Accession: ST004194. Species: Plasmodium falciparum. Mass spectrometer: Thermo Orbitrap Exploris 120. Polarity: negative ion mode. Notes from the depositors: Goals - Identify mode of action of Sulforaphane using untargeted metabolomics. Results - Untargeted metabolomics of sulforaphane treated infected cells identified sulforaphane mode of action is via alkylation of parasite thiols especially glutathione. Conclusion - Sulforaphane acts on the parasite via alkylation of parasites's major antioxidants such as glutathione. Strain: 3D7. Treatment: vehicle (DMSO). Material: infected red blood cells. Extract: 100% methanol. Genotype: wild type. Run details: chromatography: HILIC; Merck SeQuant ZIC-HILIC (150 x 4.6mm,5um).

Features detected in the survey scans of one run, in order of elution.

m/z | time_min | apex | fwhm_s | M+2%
268.105 | 10.18 | 1.3e5 | 12 | -
531.255 | 10.18 | 9.9e4 | 51 | -
290.088 | 10.19 | 6.1e5 | 12 | -
161.045 | 10.19 | 4.0e5 | 17 | -
245.114 | 10.19 | 1.6e5 | 14 | -
857.561 | 10.19 | 1.1e5 | 15 | -
698.399 | 10.19 | 8.4e4 | 11 | -
283.030 | 10.19 | 6.6e4 | 15 | -
228.099 | 10.21 | 6.8e5 | 12 | -
245.078 | 10.21 | 6.1e5 | 10 | 6
630.274 | 10.21 | 3.7e5 | 12 | -
275.088 | 10.21 | 3.4e5 | 15 | -
358.209 | 10.21 | 2.8e5 | 17 | -
359.119 | 10.21 | 1.6e5 | 8 | -
516.231 | 10.21 | 1.5e5 | 15 | -
865.158 | 10.21 | 1.1e5 | 6 | -
680.435 | 10.21 | 7.6e4 | 9 | -
367.105 | 10.21 | 6.4e4 | 9 | -
459.257 | 10.22 | 6.2e5 | 13 | -
115.004 | 10.22 | 2.9e5 | 23 | -
663.338 | 10.22 | 2.1e5 | 15 | -
278.981 | 10.22 | 1.4e5 | 5 | -
470.152 | 10.22 | 1.1e5 | 8 | -
175.072 | 10.22 | 1.0e5 | 21 | -
73.568 | 10.24 | 5.4e5 | 5 | -
228.051 | 10.24 | 4.8e5 | 13 | -
318.076 | 10.24 | 3.5e5 | 11 | -
557.144 | 10.24 | 1.2e5 | 12 | -
368.038 | 10.24 | 1.0e5 | 13 | -
568.280 | 10.24 | 9.7e4 | 8 | -
842.165 | 10.24 | 6.4e4 | 12 | -
303.083 | 10.25 | 5.7e5 | 16 | -
211.001 | 10.25 | 3.1e5 | 13 | -
843.176 | 10.25 | 2.3e5 | 9 | -
273.073 | 10.25 | 1.5e5 | 12 | -
362.120 | 10.25 | 7.8e4 | 7 | -
582.296 | 10.25 | 7.6e4 | 6 | -
873.190 | 10.27 | 4.2e5 | 26 | -
275.054 | 10.27 | 1.7e5 | 12 | -
457.248 | 10.27 | 1.3e5 | 10 | -
424.033 | 10.27 | 1.3e5 | 13 | -
526.119 | 10.27 | 9.5e4 | 11 | -
891.208 | 10.27 | 7.4e4 | 11 | -
637.152 | 10.27 | 6.8e4 | 7 | -
760.079 | 10.28 | 2.1e5 | 24 | -
798.393 | 10.28 | 9.8e4 | 11 | -
471.263 | 10.28 | 8.0e4 | 13 | -
767.646 | 10.30 | 2.2e5 | 21 | -
693.119 | 10.30 | 1.3e5 | 11 | -
185.075 | 10.30 | 6.9e4 | 20 | -
601.078 | 10.31 | 8.3e4 | 17 | -
1009.165 | 10.33 | 5.1e5 | 13 | -
836.135 | 10.33 | 1.0e5 | 11 | -
761.083 | 10.33 | 7.9e4 | 22 | -
347.053 | 10.33 | 6.6e4 | 12 | -
445.981 | 10.34 | 1.8e5 | 8 | -
1005.649 | 10.34 | 1.7e5 | 16 | -
558.065 | 10.34 | 1.3e5 | 16 | -
143.035 | 10.36 | 2.1e5 | 18 | -
73.679 | 10.37 | 2.8e5 | 16 | -
110.407 | 10.37 | 1.5e5 | 9 | -
1006.150 | 10.37 | 9.5e4 | 14 | -
408.011 | 10.37 | 6.9e4 | 16 | -
1012.633 | 10.39 | 8.5e4 | 14 | -
662.603 | 10.41 | 4.6e5 | 18 | -
835.634 | 10.41 | 1.3e5 | 12 | -
1001.354 | 10.41 | 1.1e5 | 21 | -
110.463 | 10.41 | 1.0e5 | 12 | -
1004.647 | 10.42 | 4.6e5 | 15 | -
122.044 | 10.42 | 1.5e5 | 15 | -
932.633 | 10.42 | 1.1e5 | 13 | -
334.071 | 10.44 | 8.4e4 | 15 | -
768.649 | 10.44 | 6.9e4 | 19 | -
702.080 | 10.45 | 8.4e4 | 22 | -
662.073 | 10.47 | 1.2e5 | 6 | -
888.270 | 10.47 | 7.0e4 | 16 | -
549.296 | 10.48 | 1.2e5 | 23 | -
193.072 | 10.50 | 1.6e5 | 15 | -
898.158 | 10.51 | 4.0e5 | 8 | -
562.036 | 10.51 | 1.9e5 | 24 | -
774.481 | 10.51 | 8.5e4 | 81 | -
243.614 | 10.51 | 6.8e4 | 9 | -
718.059 | 10.51 | 6.7e4 | 23 | -
578.010 | 10.51 | 6.5e4 | 23 | -
684.085 | 10.53 | 5.4e5 | 25 | -
909.149 | 10.53 | 1.2e5 | 8 | -
93.020 | 10.53 | 8.3e4 | 9 | -
566.603 | 10.54 | 1.5e5 | 8 | -
224.056 | 10.54 | 1.2e5 | 15 | -
548.312 | 10.56 | 3.6e5 | 66 | -
469.064 | 10.56 | 1.3e5 | 14 | -
248.033 | 10.56 | 8.8e4 | 16 | -
213.017 | 10.56 | 6.8e4 | 11 | -
373.209 | 10.57 | 4.1e5 | 15 | -
159.030 | 10.57 | 2.1e5 | 11 | -
533.106 | 10.57 | 1.4e5 | 11 | -
802.661 | 10.57 | 1.3e5 | 5 | -
611.367 | 10.57 | 9.5e4 | 9 | -
358.091 | 10.57 | 7.6e4 | 12 | -
194.906 | 10.59 | 6.1e5 | 4 | -
795.433 | 10.59 | 2.0e5 | 4 | -
143.916 | 10.59 | 1.1e5 | 15 | -
211.084 | 10.59 | 1.0e5 | 12 | -
134.895 | 10.59 | 9.9e4 | 5 | -
587.231 | 10.59 | 8.4e4 | 9 | -
708.296 | 10.59 | 6.9e4 | 16 | -
618.360 | 10.60 | 1.0e5 | 20 | -
400.032 | 10.60 | 1.0e5 | 13 | -
683.435 | 10.62 | 1.9e5 | 10 | -
330.077 | 10.62 | 1.5e5 | 23 | -
555.088 | 10.62 | 1.5e5 | 10 | -
682.193 | 10.62 | 1.3e5 | 10 | -
430.042 | 10.62 | 1.2e5 | 12 | -
493.087 | 10.62 | 9.2e4 | 11 | -
218.078 | 10.63 | 1.1e5 | 12 | -
410.027 | 10.63 | 9.4e4 | 13 | -
943.218 | 10.63 | 8.7e4 | 10 | -
567.094 | 10.65 | 6.5e4 | 6 | -
423.030 | 10.66 | 3.7e5 | 16 | -
383.100 | 10.66 | 7.6e4 | 11 | -
299.025 | 10.66 | 6.5e4 | 12 | -
336.168 | 10.68 | 1.2e5 | 16 | -
685.068 | 10.68 | 1.1e5 | 11 | -
490.306 | 10.70 | 1.6e5 | 16 | -
195.045 | 10.70 | 1.0e5 | 5 | -
256.095 | 10.70 | 7.8e4 | 13 | -
350.103 | 10.70 | 7.0e4 | 12 | -
745.514 | 10.70 | 6.4e4 | 16 | -
318.096 | 10.71 | 3.3e5 | 11 | -
171.006 | 10.71 | 2.2e5 | 12 | -
369.121 | 10.71 | 1.6e5 | 8 | -
195.056 | 10.71 | 1.3e5 | 13 | -
653.184 | 10.71 | 1.1e5 | 7 | -
172.958 | 10.71 | 9.9e4 | 15 | -
195.045 | 10.71 | 9.4e4 | 8 | -
647.388 | 10.73 | 2.5e5 | 16 | -
175.061 | 10.73 | 1.2e5 | 19 | -
428.179 | 10.73 | 1.2e5 | 13 | -
844.181 | 10.73 | 1.0e5 | 8 | -
778.190 | 10.73 | 7.1e4 | 5 | -
475.255 | 10.74 | 3.5e5 | 9 | -
76.970 | 10.74 | 2.4e5 | 117 | -
245.089 | 10.74 | 1.3e5 | 13 | -
363.023 | 10.74 | 1.2e5 | 8 | -
166.023 | 10.74 | 1.2e5 | 42 | -
448.230 | 10.74 | 9.7e4 | 32 | -
211.001 | 10.74 | 8.8e4 | 13 | -
221.052 | 10.74 | 8.7e4 | 10 | -
96.977 | 10.74 | 8.7e4 | 50 | -
93.020 | 10.74 | 8.4e4 | 13 | -
218.067 | 10.76 | 4.8e5 | 12 | -
203.053 | 10.76 | 2.7e5 | 9 | -
392.160 | 10.76 | 1.8e5 | 8 | -
257.078 | 10.76 | 1.1e5 | 16 | -
362.120 | 10.76 | 1.1e5 | 12 | -
279.049 | 10.76 | 9.3e4 | 7 | -
340.126 | 10.76 | 6.9e4 | 13 | -
617.376 | 10.76 | 6.4e4 | 16 | -
121.029 | 10.77 | 3.6e5 | 85 | -
163.061 | 10.77 | 2.1e5 | 26 | -
377.130 | 10.77 | 2.0e5 | 11 | -
539.146 | 10.77 | 1.3e5 | 8 | -
164.035 | 10.77 | 1.2e5 | 27 | -
285.046 | 10.77 | 9.5e4 | 16 | -
117.929 | 10.77 | 7.9e4 | 13 | -
309.109 | 10.77 | 7.1e4 | 13 | -
559.237 | 10.77 | 6.9e4 | 12 | -
217.048 | 10.79 | 6.0e5 | 11 | -
289.068 | 10.79 | 3.5e5 | 15 | -
195.045 | 10.79 | 1.6e5 | 10 | -
95.980 | 10.79 | 1.2e5 | 45 | -
262.039 | 10.79 | 1.1e5 | 16 | -
350.040 | 10.79 | 1.0e5 | 16 | -
495.185 | 10.79 | 8.9e4 | 14 | -
488.298 | 10.79 | 7.7e4 | 11 | -
563.180 | 10.79 | 7.4e4 | 8 | -
510.125 | 10.79 | 7.4e4 | 11 | -
517.164 | 10.80 | 3.5e5 | 15 | -
170.997 | 10.80 | 2.8e5 | 48 | -
657.126 | 10.80 | 1.4e5 | 12 | -
195.046 | 10.80 | 1.3e5 | 7 | -
344.032 | 10.80 | 1.2e5 | 15 | -
969.186 | 10.80 | 1.1e5 | 13 | -
730.114 | 10.80 | 6.8e4 | 12 | -
249.055 | 10.82 | 7.6e5 | 13 | -
384.119 | 10.82 | 4.1e5 | 12 | -
984.581 | 10.82 | 1.5e5 | 13 | -
404.053 | 10.82 | 1.2e5 | 15 | -
637.138 | 10.82 | 9.4e4 | 12 | -
302.099 | 10.83 | 4.9e5 | 11 | -
487.295 | 10.83 | 3.4e5 | 13 | -
355.105 | 10.83 | 3.2e5 | 13 | -
244.067 | 10.83 | 3.0e5 | 13 | -
219.045 | 10.83 | 2.1e5 | 10 | -
429.142 | 10.83 | 1.7e5 | 16 | -
259.057 | 10.83 | 1.5e5 | 13 | -
510.138 | 10.83 | 1.3e5 | 10 | -
758.413 | 10.83 | 1.2e5 | 15 | -
265.148 | 10.83 | 1.1e5 | 18 | -
93.020 | 10.83 | 9.9e4 | 5 | -
